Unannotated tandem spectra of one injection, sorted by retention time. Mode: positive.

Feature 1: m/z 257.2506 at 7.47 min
Vs over 50%: 257.2506. M 4 to 15%: 83.0922 / 85.1090 / 89.0664 / 95.0919 / 101.0658 / 103.0805 / 117.0951 / 149.1418 / 159.1412 / 173.1572 / 190.1694 / 237.2299. W up to 4%: 102.0695 / 135.1240 / 187.1754 / 194.0886 / 232.8624.

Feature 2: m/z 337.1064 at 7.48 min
Vs over 50%: 337.1066. M 4 to 15%: 112.0868 / 136.0361 / 209.1465 / 217.0323 / 228.1410 / 228.8857 / 249.1459 / 277.1476 / 312.2067 / 313.1456 / 331.2278 / 332.2141. W up to 4%: 195.8719.

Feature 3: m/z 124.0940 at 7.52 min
Vs over 50%: 124.0937. M 4 to 15%: 84.0688 / 101.9118 / 107.0651.

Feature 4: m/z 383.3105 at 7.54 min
Vs over 50%: 383.3134. M 4 to 15%: 146.1453 / 175.1153 / 200.1104 / 212.0210 / 225.0761 / 245.0126 / 258.0966 / 283.0134 / 295.3060 / 323.2451 / 332.2363 / 338.1097 / 381.2812.

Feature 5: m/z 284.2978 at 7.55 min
Vs over 50%: 284.2982. M 4 to 15%: 95.0901 / 96.9081 / 114.0953 / 125.1394 / 137.1373 / 139.1190 / 150.1395 / 154.1323 / 167.1415 / 211.1437 / 228.9043 / 261.8662.

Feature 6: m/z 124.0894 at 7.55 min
Vs over 50%: 124.0935. M 4 to 15%: 123.0628 / 123.1022 / 123.9334.

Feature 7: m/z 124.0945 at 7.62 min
Vs over 50%: 124.0916. M 4 to 15%: 84.0467. W up to 4%: 84.9663.

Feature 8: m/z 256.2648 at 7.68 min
Vs over 50%: 82.9506 / 84.0849 / 90.9824 / 95.0934 / 115.9695 / 133.9774 / 141.9884 / 154.1673 / 162.1182 / 229.8333 / 233.8951 / 251.9150.

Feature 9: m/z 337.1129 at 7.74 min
Vs over 50%: 337.1083. M 4 to 15%: 184.9002 / 215.8817 / 218.8748 / 242.8161 / 242.8426 / 243.1028 / 253.2482 / 286.8587.

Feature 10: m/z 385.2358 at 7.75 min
Vs over 50%: 385.2394. S 15 to 50%: 365.2175. M 4 to 15%: 110.0678 / 156.1431 / 162.9556 / 187.1508 / 208.9775 / 214.9341 / 232.0811 / 241.0503 / 278.9500 / 306.2087 / 324.0697 / 338.3001 / 338.3284 / 339.3532 / 367.3387 / 382.9572.

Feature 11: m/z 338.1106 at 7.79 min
Vs over 50%: 80.9546 / 105.0420 / 192.1061 / 196.8662 / 256.2582 / 338.1079. S 15 to 50%: 95.0933 / 123.1176 / 181.0927 / 184.0711 / 200.9378 / 209.0762 / 270.3194 / 336.3182.

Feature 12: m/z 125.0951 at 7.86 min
Vs over 50%: 116.9758. S 15 to 50%: 83.0693 / 84.0879 / 107.0654 / 118.9657.

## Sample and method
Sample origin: Homo sapiens
Mass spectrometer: impact
Study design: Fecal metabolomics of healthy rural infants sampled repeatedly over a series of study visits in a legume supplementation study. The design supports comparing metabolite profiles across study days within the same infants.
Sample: time: day 12; extract: ethanol-water (9:1); method: C18 reverse phase, ESI positive, Maxis Impact HD; material: feces; clinical group: healthy
Project: Malawi Legume Study
Accession: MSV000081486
